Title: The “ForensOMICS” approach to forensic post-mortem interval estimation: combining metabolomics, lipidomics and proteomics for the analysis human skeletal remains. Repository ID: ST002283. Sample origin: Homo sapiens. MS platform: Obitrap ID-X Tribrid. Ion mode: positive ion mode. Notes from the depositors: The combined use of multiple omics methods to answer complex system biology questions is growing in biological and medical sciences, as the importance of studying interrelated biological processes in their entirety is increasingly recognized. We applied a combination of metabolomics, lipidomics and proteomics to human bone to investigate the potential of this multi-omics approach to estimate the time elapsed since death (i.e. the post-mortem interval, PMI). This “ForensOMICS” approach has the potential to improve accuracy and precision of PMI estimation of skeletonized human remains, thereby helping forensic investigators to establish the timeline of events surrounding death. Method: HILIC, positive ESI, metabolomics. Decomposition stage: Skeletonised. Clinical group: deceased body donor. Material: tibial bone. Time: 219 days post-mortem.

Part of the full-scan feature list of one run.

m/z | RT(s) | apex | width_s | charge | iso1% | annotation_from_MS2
577.742 | 128 | 1.5e7 | 4 | 3 | 95 |
539.048 | 128 | 9.9e6 | 4 | 3 | 83 |
533.372 | 128 | 5.0e5 | 3 | - | - |
572.066 | 128 | 4.7e5 | 4 | 3 | 105 |
592.417 | 128 | 1.3e7 | 5 | 3 | 93 |
857.596 | 128 | 9.9e6 | 6 | 2 | 91 |
553.723 | 128 | 9.0e6 | 5 | 3 | 92 |
821.568 | 128 | 7.8e6 | 5 | 2 | 87 |
763.526 | 128 | 3.5e5 | 6 | 2 | 93 |
212.164 | 128 | 3.5e5 | 3 | - | - | C12H22NO2+
237.169 | 128 | 2.7e5 | 6 | - | - |
548.048 | 129 | 4.0e5 | 3 | - | - |
601.754 | 129 | 2.9e5 | 5 | - | - |
600.430 | 129 | 2.8e5 | 3 | - | - |
586.742 | 130 | 4.0e5 | 4 | 3 | 130 |
562.723 | 130 | 3.2e5 | 4 | - | - |
823.072 | 131 | 1.3e6 | 6 | - | - |
601.418 | 131 | 2.6e5 | 3 | - | - |
607.093 | 131 | 1.2e7 | 4 | 3 | 111 |
901.622 | 131 | 1.0e7 | 3 | 2 | 93 |
621.768 | 131 | 9.9e6 | 4 | 3 | 97 |
568.398 | 131 | 9.4e6 | 4 | 3 | 88 |
583.074 | 131 | 9.0e6 | 3 | 3 | 101 |
326.377 | 131 | 8.7e6 | 2 | 1 | 23 |
843.580 | 131 | 8.5e6 | 4 | 2 | 97 |
879.609 | 131 | 8.5e6 | 5 | 2 | 104 |
865.593 | 131 | 7.5e6 | 2 | 2 | 96 |
923.635 | 131 | 6.6e6 | 3 | 2 | 95 |
887.607 | 131 | 3.2e6 | 6 | 2 | 100 |
785.539 | 131 | 3.8e5 | 4 | 2 | 78 |
187.107 | 131 | 3.6e5 | 3 | - | - | C8H15N2O3+
268.174 | 131 | 3.6e5 | 3 | - | - |
823.573 | 131 | 3.3e5 | 4 | - | - |
807.552 | 131 | 3.1e5 | 3 | 2 | 66 |
644.957 | 131 | 2.8e5 | 3 | - | - |
215.125 | 131 | 2.8e5 | 4 | - | - |
309.166 | 131 | 2.6e5 | 3 | - | - |
597.749 | 132 | 4.8e6 | 6 | 3 | 86 |
209.138 | 132 | 4.7e5 | 3 | - | - |
332.330 | 132 | 5.3e5 | 3 | - | - |
298.346 | 134 | 5.4e5 | 3 | 1 | 21 | C20H44N+
304.299 | 134 | 1.1e6 | 3 | 1 | 23 |
636.443 | 135 | 4.6e6 | 7 | 3 | 101 |
945.649 | 135 | 2.6e6 | 8 | 2 | 99 |
126.054 | 135 | 6.4e5 | 12 | - | - | C6H8NO2+
223.153 | 136 | 3.8e5 | 5 | 1 | 13 |
612.424 | 136 | 3.0e6 | 6 | 3 | 100 |
909.620 | 136 | 1.8e6 | 5 | 2 | 101 |
637.781 | 136 | 3.9e5 | 8 | - | - |
651.119 | 137 | 3.6e6 | 5 | 3 | 101 |
967.662 | 137 | 1.7e6 | 5 | 2 | 105 |
931.633 | 137 | 1.2e6 | 8 | 2 | 103 |
627.100 | 138 | 2.3e6 | 7 | 3 | 107 |
990.678 | 138 | 6.1e5 | 7 | - | - |
114.091 | 140 | 5.9e5 | 6 | - | - | C6H12NO+
665.794 | 140 | 3.0e6 | 6 | 3 | 104 |
641.775 | 140 | 2.7e6 | 5 | 3 | 110 |
989.675 | 140 | 1.1e6 | 6 | 2 | 102 |
130.158 | 140 | 9.8e5 | 6 | - | - |
991.180 | 140 | 3.0e5 | 8 | - | - |
680.470 | 141 | 2.9e6 | 4 | 3 | 114 |
656.451 | 141 | 2.2e6 | 4 | 3 | 102 |
695.145 | 141 | 2.0e6 | 4 | 3 | 134 |
953.646 | 141 | 1.1e6 | 4 | 2 | 102 |
975.659 | 141 | 9.1e5 | 4 | 2 | 118 |
709.820 | 142 | 1.3e6 | 7 | 3 | 98 |
671.126 | 142 | 1.1e6 | 6 | 3 | 124 |
322.190 | 142 | 6.6e5 | 4 | 1 | 22 | C20H24N3O+
997.672 | 142 | 5.3e5 | 6 | 2 | 121 |
173.461 | 144 | 5.5e5 | 2 | - | - |
214.252 | 144 | 5.2e5 | 3 | 1 | 15 |
200.236 | 144 | 3.0e5 | 5 | - | - |
230.247 | 144 | 3.0e5 | 4 | 1 | 19 |
685.801 | 145 | 1.1e6 | 5 | 3 | 94 |
724.496 | 145 | 9.7e5 | 6 | 3 | 122 |
700.476 | 145 | 6.8e5 | 5 | 3 | 128 |
739.171 | 145 | 6.0e5 | 6 | 3 | 125 |
715.152 | 147 | 5.2e5 | 5 | 3 | 107 |
753.846 | 147 | 3.5e5 | 5 | 3 | 117 |
729.828 | 147 | 3.0e5 | 5 | 3 | 119 |
296.169 | 150 | 5.8e5 | 4 | 1 | 15 |
209.138 | 152 | 4.1e5 | 7 | 1 | 8 |
238.164 | 153 | 3.2e5 | 3 | - | - |
326.377 | 155 | 2.5e5 | 8 | - | - |
253.164 | 155 | 2.9e5 | 4 | - | - | C11H25O6+
304.299 | 155 | 2.6e5 | 6 | 1 | 19 |
298.070 | 156 | 2.9e5 | 4 | - | - | C16H12NO5+
144.982 | 157 | 9.1e5 | 3 | - | - |
282.075 | 157 | 5.9e5 | 5 | 1 | 18 | C16H12NO4+
146.980 | 157 | 4.1e5 | 3 | - | - |
385.378 | 157 | 7.0e5 | 3 | 1 | 31 |
357.347 | 157 | 3.3e5 | 3 | - | - |
432.279 | 158 | 5.8e6 | 4 | 1 | 19 |
388.254 | 158 | 5.7e6 | 4 | 1 | 17 |
344.227 | 158 | 4.7e6 | 3 | 1 | 17 |
476.305 | 158 | 4.6e6 | 3 | 1 | 25 |
283.174 | 158 | 4.4e6 | 3 | 1 | 12 |
300.201 | 158 | 2.6e6 | 3 | 1 | 12 | C12H26O7 [M+NH4]+
327.200 | 158 | 1.9e6 | 4 | 1 | 15 | C14H30O8 [M+H]+
130.158 | 158 | 1.1e6 | 5 | - | - |
